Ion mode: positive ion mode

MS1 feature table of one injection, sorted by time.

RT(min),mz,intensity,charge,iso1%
14.11,312.272,4.2e1,-,-
14.11,353.328,2.1e1,-,-
14.11,528.338,1.3e1,-,-
14.11,610.374,1.2e1,-,-
14.11,355.299,1.0e1,-,-
14.12,537.194,2.6e1,-,-
14.12,512.247,1.1e1,-,-
14.12,300.984,8.1e0,-,-
14.13,101.075,2.4e1,-,-
14.13,702.561,2.1e1,-,-
14.13,291.619,1.8e1,-,-
14.13,570.479,1.8e1,-,-
14.13,332.152,1.7e1,-,-
14.13,1022.478,1.2e1,-,-
14.13,528.349,1.2e1,-,-
14.14,483.283,5.6e1,-,-
14.14,506.266,3.4e1,-,-
14.14,466.444,1.7e1,-,-
14.14,156.997,8.1e0,-,-
14.15,243.895,4.3e1,-,-
14.15,417.256,2.8e1,-,-
14.15,987.536,1.5e1,-,-
14.15,137.974,1.0e1,-,-
14.16,333.160,2.5e1,-,-
14.16,272.109,1.3e1,-,-
14.16,540.210,5.1e1,-,-
14.16,580.207,1.4e1,-,-
14.16,114.024,9.1e0,-,-
14.16,575.428,8.1e0,-,-
14.18,449.269,4.1e1,-,-
14.18,100.017,2.1e1,-,-
14.18,512.742,1.1e1,-,-
14.19,245.891,1.8e1,-,-
14.19,165.995,1.6e1,-,-
14.19,144.987,1.3e1,-,-
14.19,101.512,1.2e1,-,-
14.19,613.233,9.8e0,-,-
14.20,536.192,1.9e1,-,-
14.20,711.466,1.4e1,-,-
14.21,290.620,3.9e1,-,-
